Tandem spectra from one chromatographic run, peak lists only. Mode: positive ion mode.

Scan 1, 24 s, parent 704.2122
163.060 = 0.114 | 325.113 = 0.051 | 362.097 = 0.215 | 365.105 = 1.000 | 366.109 = 0.067

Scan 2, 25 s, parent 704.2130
145.050 = 0.045 | 163.060 = 0.132 | 325.113 = 0.047 | 362.097 = 0.257 | 365.105 = 1.000 | 366.109 = 0.064

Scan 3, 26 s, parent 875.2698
353.091 = 0.047 | 362.097 = 1.000 | 363.097 = 0.085 | 533.155 = 0.111 | 533.658 = 0.064

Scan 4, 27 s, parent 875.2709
353.092 = 0.049 | 362.096 = 1.000 | 363.100 = 0.089 | 533.153 = 0.108 | 533.654 = 0.061

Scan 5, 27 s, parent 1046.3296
163.060 = 0.063 | 325.114 = 0.080 | 343.128 = 0.059 | 362.096 = 1.000 | 363.099 = 0.094 | 365.105 = 0.144 | 366.110 = 0.041 | 533.154 = 0.401 | 533.657 = 0.244 | 534.159 = 0.060

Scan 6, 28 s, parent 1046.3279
325.113 = 0.056 | 362.097 = 1.000 | 363.101 = 0.066 | 365.105 = 0.131 | 533.155 = 0.370 | 533.653 = 0.140 | 534.155 = 0.055

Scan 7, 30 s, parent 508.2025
120.081 = 1.000 | 121.084 = 0.083 | 131.049 = 0.055 | 145.050 = 0.044 | 166.086 = 0.597 | 167.089 = 0.046 | 365.107 = 0.087

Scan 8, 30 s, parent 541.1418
97.025 = 0.112 | 163.060 = 0.112 | 190.020 = 0.116 | 216.978 = 0.185 | 228.978 = 0.157 | 277.000 = 1.000 | 279.050 = 0.131 | 280.058 = 0.108 | 295.008 = 0.302 | 337.022 = 0.206 | 365.102 = 0.111 | 379.034 = 0.397 | 397.042 = 0.451 | 539.244 = 0.102

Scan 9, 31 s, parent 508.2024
103.053 = 0.050 | 120.081 = 1.000 | 121.083 = 0.120 | 145.047 = 0.045 | 149.060 = 0.057 | 163.061 = 0.055 | 166.086 = 0.413 | 167.087 = 0.088 | 204.084 = 0.045 | 365.106 = 0.092

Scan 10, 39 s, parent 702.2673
145.049 = 0.120 | 163.060 = 0.246 | 272.064 = 0.108 | 281.071 = 0.073 | 325.110 = 0.133 | 353.092 = 0.150 | 362.097 = 1.000 | 363.097 = 0.040 | 365.105 = 0.162

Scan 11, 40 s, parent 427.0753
158.996 = 0.138 | 170.997 = 0.121 | 177.004 = 0.078 | 189.007 = 0.081 | 191.042 = 0.079 | 195.019 = 0.076 | 204.087 = 0.075 | 237.025 = 0.137 | 255.036 = 0.136 | 261.026 = 0.590 | 279.038 = 1.000 | 280.041 = 0.088 | 281.065 = 0.060 | 321.041 = 0.091

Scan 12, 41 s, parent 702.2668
127.041 = 0.075 | 145.049 = 0.066 | 163.059 = 0.343 | 272.069 = 0.093 | 281.073 = 0.068 | 325.112 = 0.190 | 344.090 = 0.055 | 353.092 = 0.130 | 357.213 = 0.044 | 362.096 = 1.000 | 363.099 = 0.066 | 365.105 = 0.183

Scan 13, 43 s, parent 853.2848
138.056 = 0.103 | 150.049 = 0.080 | 168.063 = 0.124 | 186.080 = 0.087 | 204.085 = 0.285 | 226.987 = 0.074 | 365.102 = 0.599 | 366.141 = 0.197 | 407.081 = 0.091 | 511.160 = 1.000 | 512.167 = 0.291 | 525.677 = 0.089 | 535.541 = 0.093 | 745.060 = 0.073

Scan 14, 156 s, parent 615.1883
279.091 = 0.042 | 301.072 = 0.236 | 337.105 = 1.000 | 338.108 = 0.162 | 341.069 = 0.042 | 447.122 = 0.043

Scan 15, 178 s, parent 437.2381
200.138 = 0.050 | 204.995 = 0.058 | 245.957 = 0.058 | 261.977 = 0.059 | 266.948 = 0.054 | 282.890 = 0.069 | 293.141 = 0.053 | 308.855 = 0.053 | 357.846 = 0.058 | 366.108 = 0.053 | 367.727 = 0.051 | 371.424 = 0.048 | 420.808 = 0.055 | 437.236 = 1.000

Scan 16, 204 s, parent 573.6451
110.072 = 0.357 | 183.148 = 1.000 | 211.144 = 0.568 | 252.109 = 0.189 | 282.181 = 0.244 | 308.182 = 0.288 | 308.685 = 0.133 | 334.189 = 0.121 | 365.204 = 0.444 | 365.706 = 0.238 | 379.174 = 0.193 | 413.732 = 0.193 | 448.231 = 0.135 | 519.272 = 0.219

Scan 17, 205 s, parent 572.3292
110.072 = 0.240 | 183.149 = 1.000 | 211.143 = 0.605 | 252.110 = 0.360 | 282.183 = 0.300 | 308.183 = 0.199 | 334.189 = 0.179 | 365.205 = 0.475 | 365.704 = 0.162 | 405.227 = 0.174 | 448.233 = 0.136 | 456.281 = 0.142 | 478.302 = 0.132 | 519.268 = 0.197

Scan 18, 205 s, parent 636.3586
110.071 = 0.460 | 183.149 = 0.485 | 205.119 = 0.339 | 252.112 = 0.454 | 294.179 = 0.525 | 322.177 = 0.361 | 379.174 = 0.342 | 393.219 = 0.481 | 420.231 = 1.000 | 420.728 = 0.450 | 448.232 = 0.454 | 468.758 = 0.332 | 588.348 = 0.509 | 627.359 = 0.590

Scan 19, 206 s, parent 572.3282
110.071 = 0.381 | 183.150 = 0.864 | 211.144 = 1.000 | 252.109 = 0.256 | 282.181 = 0.151 | 308.183 = 0.510 | 334.187 = 0.236 | 365.202 = 0.348 | 365.700 = 0.193 | 379.166 = 0.167 | 448.230 = 0.285 | 456.273 = 0.170 | 519.273 = 0.199 | 545.281 = 0.174

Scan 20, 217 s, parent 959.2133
171.113 = 0.069 | 183.149 = 0.245 | 184.154 = 0.068 | 189.125 = 0.170 | 211.143 = 0.318 | 286.176 = 1.000 | 287.175 = 0.159 | 385.243 = 0.098 | 522.787 = 0.082 | 765.009 = 0.061 | 858.415 = 0.085 | 858.903 = 0.082 | 859.154 = 0.067 | 859.411 = 0.079

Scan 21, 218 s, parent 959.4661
183.150 = 0.132 | 184.157 = 0.055 | 211.144 = 0.176 | 240.097 = 0.049 | 286.177 = 1.000 | 287.177 = 0.107 | 306.099 = 0.049 | 319.151 = 0.057 | 365.105 = 0.058 | 401.236 = 0.054 | 595.932 = 0.050 | 806.102 = 0.051 | 888.687 = 0.049 | 957.439 = 0.050

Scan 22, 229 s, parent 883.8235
169.132 = 0.958 | 183.149 = 0.734 | 197.128 = 0.672 | 199.179 = 0.667 | 205.119 = 0.734 | 280.164 = 1.000 | 365.207 = 0.670 | 426.241 = 0.609 | 448.232 = 0.677 | 456.275 = 0.605 | 572.327 = 0.748 | 589.317 = 0.600 | 729.400 = 0.874 | 862.471 = 0.721

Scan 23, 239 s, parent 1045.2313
132.075 = 0.301 | 197.128 = 0.636 | 243.109 = 0.724 | 298.175 = 0.354 | 372.151 = 1.000 | 426.234 = 0.312 | 448.232 = 0.336 | 485.235 = 0.608 | 572.325 = 0.305 | 729.404 = 0.375 | 782.916 = 0.308 | 783.409 = 0.323 | 784.937 = 0.430 | 862.479 = 0.373

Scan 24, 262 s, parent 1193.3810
126.053 = 0.109 | 138.054 = 0.183 | 139.062 = 0.109 | 168.065 = 0.211 | 169.067 = 0.073 | 186.074 = 0.240 | 204.088 = 0.664 | 325.186 = 0.083 | 346.912 = 0.073 | 366.141 = 1.000 | 367.140 = 0.164 | 396.222 = 0.137 | 496.305 = 0.088 | 925.035 = 0.084

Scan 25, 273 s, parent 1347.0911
197.126 = 0.303 | 268.164 = 0.297 | 325.185 = 0.708 | 326.190 = 0.390 | 396.224 = 1.000 | 509.310 = 0.355 | 510.312 = 0.247 | 566.330 = 0.275 | 622.395 = 0.363 | 679.416 = 0.249 | 792.497 = 0.235 | 1143.658 = 0.277 | 1290.379 = 0.266 | 1347.094 = 0.593

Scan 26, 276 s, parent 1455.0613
277.189 = 1.000 | 291.169 = 0.419 | 293.188 = 0.421 | 305.186 = 0.654 | 306.189 = 0.276 | 321.181 = 0.756 | 501.308 = 0.321 | 515.321 = 0.396 | 516.322 = 0.260 | 1437.308 = 0.364 | 1437.560 = 0.292 | 1437.804 = 0.511 | 1438.045 = 0.415 | 1438.315 = 0.420

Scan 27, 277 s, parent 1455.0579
164.106 = 0.200 | 200.127 = 0.157 | 277.191 = 1.000 | 278.194 = 0.244 | 305.187 = 0.857 | 306.191 = 0.205 | 515.321 = 0.533 | 516.326 = 0.226 | 1437.314 = 0.356 | 1437.558 = 0.477 | 1437.815 = 0.336 | 1438.055 = 0.383 | 1438.312 = 0.267 | 1438.558 = 0.214

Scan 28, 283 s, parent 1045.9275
183.149 = 0.347 | 185.128 = 0.508 | 198.122 = 0.463 | 211.145 = 0.385 | 226.119 = 1.000 | 233.130 = 0.233 | 261.125 = 0.273 | 323.177 = 0.268 | 354.176 = 0.515 | 410.237 = 0.434 | 448.233 = 0.226 | 453.250 = 0.278 | 572.327 = 0.254 | 677.391 = 0.225

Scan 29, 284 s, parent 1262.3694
183.149 = 0.423 | 211.144 = 0.714 | 226.119 = 1.000 | 245.130 = 0.375 | 268.167 = 0.477 | 340.163 = 0.390 | 410.238 = 0.622 | 453.245 = 0.515 | 473.237 = 0.574 | 480.319 = 0.476 | 566.329 = 0.512 | 1071.554 = 0.612 | 1072.057 = 0.742 | 1072.563 = 0.511

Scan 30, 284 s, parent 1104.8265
169.097 = 0.373 | 183.149 = 0.403 | 211.144 = 0.487 | 217.131 = 0.281 | 226.118 = 1.000 | 268.165 = 0.341 | 340.160 = 0.328 | 410.240 = 0.469 | 437.215 = 0.329 | 473.237 = 0.342 | 566.329 = 0.278 | 1071.559 = 0.294 | 1072.051 = 0.382 | 1072.568 = 0.362

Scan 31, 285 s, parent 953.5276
136.074 = 0.258 | 159.089 = 0.154 | 183.151 = 0.280 | 188.069 = 0.171 | 198.123 = 0.168 | 217.134 = 0.347 | 226.117 = 1.000 | 227.116 = 0.125 | 245.130 = 0.134 | 261.125 = 0.259 | 278.143 = 0.130 | 282.178 = 0.197 | 436.254 = 0.202 | 458.263 = 0.285

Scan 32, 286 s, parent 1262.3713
183.148 = 0.526 | 211.145 = 0.597 | 226.119 = 0.889 | 245.129 = 0.510 | 268.165 = 0.799 | 367.233 = 0.454 | 410.239 = 0.658 | 437.219 = 0.442 | 453.248 = 0.597 | 578.292 = 0.408 | 1071.563 = 1.000 | 1072.058 = 0.801 | 1072.561 = 0.743 | 1073.053 = 0.484

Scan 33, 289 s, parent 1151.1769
169.095 = 0.565 | 183.149 = 0.477 | 211.144 = 0.873 | 226.117 = 1.000 | 244.162 = 0.460 | 324.229 = 0.506 | 340.157 = 0.497 | 410.242 = 0.547 | 453.243 = 0.682 | 473.243 = 0.628 | 566.328 = 0.570 | 578.302 = 0.535 | 584.306 = 0.617 | 889.547 = 0.691

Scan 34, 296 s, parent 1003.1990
183.151 = 0.492 | 211.144 = 0.397 | 226.118 = 1.000 | 227.120 = 0.225 | 323.172 = 0.278 | 354.179 = 0.534 | 366.132 = 0.211 | 436.257 = 0.310 | 453.243 = 0.172 | 511.296 = 0.277 | 552.324 = 0.180 | 598.298 = 0.230 | 624.371 = 0.353 | 862.476 = 0.190

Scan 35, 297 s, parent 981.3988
120.083 = 0.188 | 129.101 = 0.176 | 169.132 = 0.162 | 183.150 = 0.300 | 198.121 = 0.151 | 211.144 = 0.342 | 226.119 = 1.000 | 227.120 = 0.170 | 323.169 = 0.246 | 327.165 = 0.254 | 339.205 = 0.220 | 436.256 = 0.314 | 624.375 = 0.161 | 862.481 = 0.157

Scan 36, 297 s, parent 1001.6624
183.147 = 0.571 | 198.125 = 0.189 | 204.087 = 0.276 | 211.144 = 0.337 | 226.120 = 1.000 | 227.125 = 0.154 | 323.171 = 0.333 | 339.201 = 0.154 | 354.176 = 0.210 | 436.251 = 0.265 | 470.243 = 0.186 | 598.300 = 0.181 | 624.368 = 0.203 | 697.367 = 0.161

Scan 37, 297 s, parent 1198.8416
183.148 = 0.272 | 211.143 = 0.301 | 226.117 = 1.000 | 244.165 = 0.283 | 323.172 = 0.396 | 327.166 = 0.201 | 436.256 = 0.603 | 511.284 = 0.281 | 598.301 = 0.252 | 624.368 = 0.229 | 687.380 = 0.726 | 687.883 = 0.792 | 688.383 = 0.322 | 1059.613 = 0.262

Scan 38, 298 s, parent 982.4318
110.071 = 0.172 | 183.149 = 0.386 | 198.124 = 0.321 | 211.144 = 0.501 | 226.119 = 1.000 | 226.155 = 0.201 | 323.172 = 0.256 | 327.165 = 0.167 | 354.178 = 0.235 | 436.255 = 0.206 | 507.227 = 0.192 | 511.284 = 0.170 | 598.300 = 0.168 | 624.370 = 0.164

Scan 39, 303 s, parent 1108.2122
183.149 = 0.520 | 198.127 = 0.209 | 211.143 = 0.456 | 217.134 = 0.195 | 226.118 = 1.000 | 227.120 = 0.233 | 257.125 = 0.231 | 282.183 = 0.188 | 323.170 = 0.399 | 327.167 = 0.179 | 354.179 = 0.202 | 436.254 = 0.378 | 862.489 = 0.175 | 1059.615 = 0.176

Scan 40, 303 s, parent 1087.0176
169.133 = 0.154 | 183.149 = 0.570 | 198.123 = 0.247 | 211.146 = 0.488 | 226.118 = 1.000 | 323.171 = 0.230 | 324.222 = 0.157 | 339.202 = 0.155 | 354.177 = 0.157 | 408.257 = 0.155 | 436.255 = 0.269 | 507.221 = 0.172 | 511.286 = 0.199 | 624.366 = 0.234

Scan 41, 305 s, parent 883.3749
110.072 = 0.131 | 183.149 = 0.543 | 198.124 = 0.175 | 211.143 = 0.474 | 217.132 = 0.106 | 226.118 = 1.000 | 227.122 = 0.190 | 245.129 = 0.121 | 323.172 = 0.225 | 341.182 = 0.172 | 354.177 = 0.108 | 436.251 = 0.200 | 507.221 = 0.121 | 511.284 = 0.119

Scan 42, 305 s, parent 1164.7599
183.149 = 0.370 | 198.124 = 0.197 | 211.145 = 0.429 | 226.118 = 1.000 | 323.171 = 0.478 | 436.256 = 0.481 | 470.242 = 0.256 | 511.293 = 0.213 | 598.301 = 0.356 | 624.370 = 0.295 | 640.378 = 0.338 | 697.367 = 0.198 | 1059.622 = 0.195 | 1143.645 = 0.264

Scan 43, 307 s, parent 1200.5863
116.071 = 0.151 | 183.148 = 0.302 | 198.125 = 0.187 | 211.142 = 0.477 | 226.118 = 1.000 | 323.172 = 0.205 | 339.203 = 0.318 | 388.157 = 0.160 | 429.246 = 0.188 | 436.260 = 0.317 | 437.259 = 0.185 | 470.238 = 0.209 | 946.532 = 0.154 | 1059.612 = 0.214

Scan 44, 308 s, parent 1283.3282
183.148 = 0.504 | 198.125 = 0.302 | 211.143 = 0.373 | 226.119 = 1.000 | 323.174 = 0.374 | 408.260 = 0.264 | 436.248 = 0.693 | 470.245 = 0.270 | 511.286 = 0.357 | 533.308 = 0.234 | 598.301 = 0.274 | 624.374 = 0.486 | 1059.617 = 0.428 | 1143.654 = 0.282

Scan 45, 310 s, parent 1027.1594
169.135 = 0.209 | 183.147 = 0.480 | 198.124 = 0.297 | 211.147 = 0.288 | 226.117 = 1.000 | 227.122 = 0.175 | 323.170 = 0.231 | 325.186 = 0.212 | 354.176 = 0.157 | 355.178 = 0.204 | 436.258 = 0.324 | 453.246 = 0.224 | 511.284 = 0.188 | 624.371 = 0.246

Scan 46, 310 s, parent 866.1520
115.087 = 0.223 | 183.149 = 0.469 | 197.127 = 0.166 | 198.125 = 0.205 | 211.144 = 0.335 | 217.133 = 0.159 | 226.118 = 1.000 | 268.131 = 0.193 | 323.173 = 0.157 | 354.179 = 0.218 | 436.244 = 0.184 | 448.241 = 0.149 | 453.241 = 0.194 | 624.364 = 0.149

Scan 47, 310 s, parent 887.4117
120.082 = 0.303 | 183.149 = 0.427 | 198.122 = 0.323 | 211.143 = 0.365 | 217.132 = 0.264 | 226.118 = 1.000 | 245.133 = 0.205 | 309.152 = 0.163 | 323.170 = 0.271 | 327.168 = 0.170 | 354.179 = 0.194 | 436.253 = 0.217 | 507.217 = 0.170 | 697.363 = 0.216

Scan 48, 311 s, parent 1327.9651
183.148 = 0.578 | 211.144 = 0.528 | 226.118 = 1.000 | 268.131 = 0.716 | 286.138 = 0.380 | 323.169 = 0.304 | 371.224 = 0.369 | 381.211 = 0.647 | 399.227 = 0.423 | 436.258 = 0.428 | 507.224 = 0.305 | 511.285 = 0.347 | 598.303 = 0.388 | 1059.613 = 0.395

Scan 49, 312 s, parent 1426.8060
101.071 = 0.188 | 183.146 = 0.242 | 198.124 = 0.229 | 211.145 = 0.246 | 226.117 = 1.000 | 323.177 = 0.254 | 327.162 = 0.180 | 436.250 = 0.632 | 440.248 = 0.169 | 470.235 = 0.192 | 511.293 = 0.318 | 624.372 = 0.314 | 1069.117 = 0.203 | 1143.655 = 0.182

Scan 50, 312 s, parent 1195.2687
183.148 = 0.458 | 211.143 = 0.633 | 226.118 = 1.000 | 268.129 = 0.592 | 286.140 = 0.697 | 327.167 = 0.282 | 381.213 = 0.436 | 399.224 = 0.488 | 436.255 = 0.483 | 470.240 = 0.254 | 511.286 = 0.282 | 598.300 = 0.343 | 624.372 = 0.257 | 1059.618 = 0.336

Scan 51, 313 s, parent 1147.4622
183.149 = 0.241 | 197.126 = 0.308 | 198.121 = 0.313 | 203.123 = 0.553 | 211.144 = 0.679 | 226.118 = 1.000 | 227.120 = 0.229 | 242.149 = 0.254 | 436.254 = 0.432 | 470.245 = 0.217 | 511.291 = 0.227 | 598.303 = 0.323 | 697.364 = 0.227 | 905.480 = 0.232

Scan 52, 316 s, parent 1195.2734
183.150 = 0.323 | 211.146 = 0.481 | 226.120 = 1.000 | 268.128 = 0.336 | 286.141 = 0.209 | 323.173 = 0.425 | 327.169 = 0.218 | 339.202 = 0.214 | 381.210 = 0.354 | 399.222 = 0.353 | 408.257 = 0.231 | 436.252 = 0.265 | 598.302 = 0.262 | 624.371 = 0.243

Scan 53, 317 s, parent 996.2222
183.149 = 0.501 | 211.145 = 0.312 | 226.117 = 1.000 | 268.131 = 0.218 | 286.136 = 0.241 | 309.154 = 0.194 | 323.169 = 0.446 | 354.178 = 0.365 | 381.213 = 0.228 | 399.223 = 0.196 | 436.250 = 0.260 | 507.223 = 0.176 | 511.287 = 0.211 | 624.372 = 0.295

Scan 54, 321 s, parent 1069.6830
183.149 = 1.000 | 198.122 = 0.232 | 211.147 = 0.495 | 226.120 = 0.998 | 227.121 = 0.280 | 243.143 = 0.309 | 323.173 = 0.460 | 327.168 = 0.337 | 367.232 = 0.212 | 408.267 = 0.224 | 436.258 = 0.481 | 511.287 = 0.293 | 565.319 = 0.218 | 1059.621 = 0.219

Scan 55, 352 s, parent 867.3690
195.040 = 0.041 | 211.154 = 0.064 | 226.121 = 0.074 | 453.168 = 1.000 | 454.171 = 0.211 | 455.163 = 0.108 | 640.884 = 0.076

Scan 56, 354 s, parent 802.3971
176.158 = 0.073 | 220.035 = 0.407 | 224.106 = 0.074 | 268.061 = 0.096 | 268.179 = 0.075 | 282.182 = 0.086 | 337.275 = 1.000 | 338.279 = 0.264 | 339.282 = 0.075 | 495.665 = 0.073 | 556.305 = 0.075 | 586.312 = 0.094 | 625.076 = 0.085 | 711.061 = 0.095

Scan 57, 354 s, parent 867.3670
102.081 = 0.050 | 196.115 = 0.057 | 198.127 = 0.056 | 324.232 = 0.053 | 437.186 = 0.066 | 448.088 = 0.059 | 453.167 = 1.000 | 454.166 = 0.218 | 455.166 = 0.118 | 456.184 = 0.073 | 510.330 = 0.050 | 605.554 = 0.062 | 617.377 = 0.051 | 696.959 = 0.049

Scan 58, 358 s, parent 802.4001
140.066 = 0.109 | 152.072 = 0.535 | 170.082 = 0.101 | 184.074 = 0.149 | 220.035 = 0.173 | 276.061 = 0.096 | 337.275 = 1.000 | 338.279 = 0.281 | 538.300 = 0.131 | 556.304 = 0.738 | 557.310 = 0.215 | 586.315 = 0.331 | 604.325 = 0.133 | 640.380 = 0.088

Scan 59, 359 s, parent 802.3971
152.069 = 0.244 | 170.079 = 0.121 | 184.077 = 0.094 | 211.124 = 0.070 | 220.037 = 0.127 | 337.273 = 1.000 | 338.275 = 0.154 | 478.294 = 0.113 | 538.296 = 0.239 | 539.287 = 0.128 | 556.299 = 0.739 | 556.504 = 0.087 | 557.308 = 0.306 | 604.326 = 0.127

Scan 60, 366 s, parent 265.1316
84.961 = 0.063 | 114.951 = 0.036 | 145.015 = 0.035 | 147.036 = 0.031 | 189.053 = 0.038 | 211.104 = 0.141 | 212.105 = 0.051 | 229.112 = 0.367 | 230.115 = 0.048 | 247.122 = 0.750 | 248.129 = 0.084 | 265.131 = 1.000

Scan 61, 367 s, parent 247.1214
97.066 = 0.173 | 107.086 = 0.224 | 110.980 = 0.160 | 112.988 = 0.196 | 125.999 = 0.175 | 148.086 = 0.160 | 155.973 = 0.193 | 170.013 = 0.178 | 179.019 = 0.163 | 193.099 = 0.160 | 211.096 = 0.344 | 211.118 = 0.196 | 229.113 = 0.713 | 247.125 = 1.000

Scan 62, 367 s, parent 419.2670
211.100 = 0.134 | 229.111 = 0.200 | 247.121 = 0.591 | 248.126 = 0.050 | 265.132 = 1.000 | 266.141 = 0.131 | 283.142 = 0.119

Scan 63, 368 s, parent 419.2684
211.103 = 0.138 | 229.112 = 0.321 | 247.121 = 0.683 | 248.129 = 0.075 | 265.133 = 1.000 | 265.215 = 0.057 | 266.136 = 0.199 | 283.145 = 0.074

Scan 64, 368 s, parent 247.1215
107.054 = 0.224 | 157.098 = 0.313 | 161.013 = 0.229 | 163.059 = 0.229 | 165.013 = 0.285 | 165.048 = 0.243 | 172.086 = 0.224 | 205.039 = 0.226 | 210.012 = 0.313 | 211.104 = 0.394 | 229.110 = 0.916 | 230.135 = 0.246 | 231.141 = 0.330 | 247.121 = 1.000

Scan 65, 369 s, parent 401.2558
145.098 = 0.055 | 166.003 = 0.061 | 167.008 = 0.061 | 211.101 = 0.190 | 217.083 = 0.054 | 229.110 = 0.251 | 247.080 = 0.122 | 247.124 = 0.411 | 265.130 = 1.000 | 266.146 = 0.077 | 283.139 = 0.268 | 291.163 = 0.082 | 322.195 = 0.064 | 324.170 = 0.058

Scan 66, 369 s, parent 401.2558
113.999 = 0.056 | 129.102 = 0.058 | 151.980 = 0.062 | 195.118 = 0.061 | 200.969 = 0.057 | 211.103 = 0.115 | 229.110 = 0.186 | 247.121 = 0.445 | 249.156 = 0.124 | 265.132 = 1.000 | 269.147 = 0.055 | 283.151 = 0.168 | 291.160 = 0.068 | 327.181 = 0.089

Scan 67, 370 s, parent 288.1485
125.962 = 0.066 | 134.971 = 0.063 | 137.024 = 0.077 | 149.058 = 0.059 | 151.017 = 0.069 | 154.919 = 0.065 | 181.927 = 0.082 | 213.990 = 0.065 | 218.928 = 0.066 | 229.109 = 0.234 | 247.123 = 0.520 | 248.129 = 0.059 | 265.131 = 1.000 | 266.136 = 0.109

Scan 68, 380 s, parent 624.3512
337.273 = 0.053 | 455.988 = 0.047 | 475.994 = 0.042 | 477.990 = 0.067 | 540.005 = 0.143 | 558.019 = 0.064 | 622.028 = 1.000

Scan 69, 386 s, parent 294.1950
95.083 = 0.127 | 98.976 = 0.200 | 100.988 = 0.106 | 112.027 = 0.122 | 114.915 = 0.091 | 131.001 = 0.479 | 149.012 = 0.288 | 167.023 = 0.364 | 203.122 = 0.097 | 223.047 = 0.241 | 239.144 = 0.107 | 257.140 = 0.757 | 275.154 = 1.000 | 276.156 = 0.110

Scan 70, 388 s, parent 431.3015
112.026 = 0.317 | 131.002 = 0.360 | 149.011 = 0.342 | 167.021 = 0.680 | 203.111 = 0.390 | 223.047 = 1.000 | 257.142 = 0.339 | 257.208 = 0.173 | 275.152 = 0.749 | 276.153 = 0.305 | 293.164 = 0.390 | 294.192 = 0.289 | 331.180 = 0.665 | 349.188 = 0.756

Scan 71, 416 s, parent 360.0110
105.036 = 0.080 | 129.028 = 0.056 | 203.024 = 0.109 | 219.176 = 0.076 | 223.091 = 0.066 | 239.133 = 0.209 | 257.141 = 0.156 | 273.116 = 0.061 | 275.153 = 1.000 | 290.128 = 0.080 | 293.158 = 0.257 | 294.162 = 0.132 | 317.172 = 0.088 | 340.170 = 0.059

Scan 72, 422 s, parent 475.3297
112.989 = 0.041 | 239.132 = 0.116 | 257.142 = 0.303 | 259.147 = 0.040 | 275.153 = 1.000 | 276.152 = 0.093 | 293.162 = 0.418

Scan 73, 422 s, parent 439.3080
196.955 = 0.048 | 239.137 = 0.106 | 239.995 = 0.053 | 247.087 = 0.058 | 257.144 = 0.248 | 275.154 = 1.000 | 276.028 = 0.052 | 276.154 = 0.275 | 293.164 = 0.607 | 293.330 = 0.048 | 294.170 = 0.108 | 311.171 = 0.154 | 339.217 = 0.057 | 363.133 = 0.052

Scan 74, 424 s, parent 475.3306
193.039 = 0.051 | 239.132 = 0.074 | 257.142 = 0.235 | 275.153 = 1.000 | 276.154 = 0.144 | 293.164 = 0.365 | 311.177 = 0.134

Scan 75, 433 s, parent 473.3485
131.002 = 0.201 | 149.011 = 0.243 | 167.023 = 0.444 | 217.127 = 0.519 | 223.048 = 0.687 | 267.161 = 0.192 | 285.173 = 0.303 | 285.240 = 0.197 | 303.185 = 1.000 | 304.184 = 0.183 | 321.198 = 0.348 | 322.225 = 0.656 | 359.212 = 0.617 | 377.222 = 0.466

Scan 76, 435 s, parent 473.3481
112.026 = 0.232 | 131.002 = 0.236 | 149.012 = 0.207 | 167.023 = 0.313 | 217.126 = 0.337 | 223.047 = 0.594 | 267.162 = 0.274 | 285.173 = 0.318 | 303.182 = 1.000 | 321.198 = 0.298 | 322.229 = 0.388 | 322.724 = 0.298 | 359.210 = 0.478 | 377.222 = 0.289

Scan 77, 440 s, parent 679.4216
184.072 = 0.271 | 267.166 = 0.101 | 285.177 = 0.090 | 303.183 = 1.000 | 304.189 = 0.099 | 315.166 = 0.156 | 321.194 = 0.193 | 341.197 = 0.141 | 359.206 = 0.217 | 375.254 = 0.245 | 376.260 = 0.107 | 395.182 = 0.123 | 433.253 = 0.087 | 569.408 = 0.181

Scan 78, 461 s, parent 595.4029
317.178 = 0.785 | 318.182 = 0.114 | 335.189 = 1.000 | 336.194 = 0.195 | 337.193 = 0.045

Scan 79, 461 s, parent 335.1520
130.999 = 0.190 | 140.984 = 0.312 | 142.980 = 0.242 | 146.993 = 0.281 | 166.999 = 0.191 | 170.991 = 0.191 | 174.990 = 0.298 | 175.997 = 0.173 | 183.030 = 0.177 | 185.009 = 0.193 | 189.005 = 0.399 | 317.179 = 1.000 | 331.135 = 0.185 | 333.154 = 0.347

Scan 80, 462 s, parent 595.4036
317.179 = 0.756 | 318.182 = 0.175 | 335.189 = 1.000 | 336.192 = 0.249 | 353.202 = 0.041

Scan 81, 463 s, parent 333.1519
105.034 = 0.269 | 140.987 = 0.258 | 149.060 = 0.538 | 157.019 = 0.177 | 160.971 = 0.174 | 163.004 = 0.278 | 174.987 = 0.318 | 189.005 = 0.306 | 197.014 = 0.164 | 225.040 = 0.205 | 279.084 = 0.210 | 281.101 = 0.170 | 303.185 = 0.187 | 317.179 = 1.000

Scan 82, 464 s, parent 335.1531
130.999 = 0.185 | 140.985 = 0.184 | 149.013 = 0.141 | 169.014 = 0.269 | 170.997 = 0.140 | 172.992 = 0.149 | 174.989 = 0.206 | 189.006 = 0.265 | 191.005 = 0.130 | 199.028 = 0.141 | 317.178 = 1.000 | 318.187 = 0.331 | 331.130 = 0.192 | 333.153 = 0.230

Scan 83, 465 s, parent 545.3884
317.178 = 0.834 | 318.182 = 0.069 | 335.191 = 1.000 | 336.197 = 0.121

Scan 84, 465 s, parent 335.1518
140.989 = 0.332 | 146.995 = 0.223 | 149.005 = 0.252 | 157.014 = 0.165 | 165.005 = 0.191 | 166.998 = 0.176 | 169.010 = 0.179 | 174.988 = 0.184 | 176.994 = 0.179 | 177.021 = 0.251 | 185.013 = 0.268 | 189.005 = 0.445 | 317.177 = 1.000 | 319.228 = 0.166

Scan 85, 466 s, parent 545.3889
301.204 = 0.050 | 317.180 = 0.486 | 318.182 = 0.168 | 335.190 = 1.000 | 336.192 = 0.235 | 337.192 = 0.042

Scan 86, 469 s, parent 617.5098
151.087 = 0.092 | 177.171 = 0.123 | 268.139 = 0.097 | 277.052 = 0.107 | 313.275 = 0.107 | 333.255 = 0.104 | 342.161 = 0.112 | 377.186 = 0.269 | 379.192 = 0.191 | 419.217 = 0.113 | 426.316 = 0.113 | 465.053 = 0.108 | 540.007 = 0.409 | 617.508 = 1.000

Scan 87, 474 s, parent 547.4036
293.180 = 0.210 | 294.184 = 0.098 | 311.191 = 1.000 | 312.191 = 0.157 | 329.200 = 0.874 | 330.203 = 0.098

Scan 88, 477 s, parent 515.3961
109.103 = 0.187 | 112.029 = 0.231 | 131.000 = 0.203 | 167.020 = 0.212 | 223.049 = 0.627 | 231.141 = 0.820 | 240.147 = 0.204 | 313.206 = 0.324 | 331.215 = 1.000 | 350.258 = 0.947 | 350.760 = 0.437 | 387.241 = 0.724 | 405.251 = 0.405 | 406.252 = 0.188

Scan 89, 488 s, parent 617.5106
185.012 = 0.076 | 189.007 = 0.154 | 225.039 = 0.101 | 239.058 = 0.067 | 313.272 = 0.069 | 334.171 = 0.095 | 335.166 = 0.446 | 336.170 = 0.114 | 337.168 = 0.355 | 338.167 = 0.067 | 339.162 = 0.149 | 353.176 = 0.121 | 540.011 = 0.062 | 617.510 = 1.000

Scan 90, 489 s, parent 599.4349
319.195 = 0.246 | 320.198 = 0.043 | 337.205 = 1.000 | 338.209 = 0.172 | 355.216 = 0.222

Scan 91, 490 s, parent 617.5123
189.004 = 0.217 | 225.045 = 0.099 | 283.107 = 0.072 | 333.147 = 0.073 | 334.171 = 0.178 | 335.166 = 0.429 | 336.169 = 0.103 | 337.172 = 0.303 | 338.169 = 0.160 | 339.164 = 0.176 | 352.176 = 0.079 | 353.180 = 0.100 | 354.189 = 0.082 | 617.512 = 1.000

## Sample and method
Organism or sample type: Homo sapiens
MS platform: maXis
Study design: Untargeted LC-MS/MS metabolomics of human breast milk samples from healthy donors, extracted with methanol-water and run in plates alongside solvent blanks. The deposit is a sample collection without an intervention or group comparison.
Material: breast milk
Method: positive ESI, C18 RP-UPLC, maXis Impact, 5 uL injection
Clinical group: healthy
Extract: methanol-water (4:1)
MassIVE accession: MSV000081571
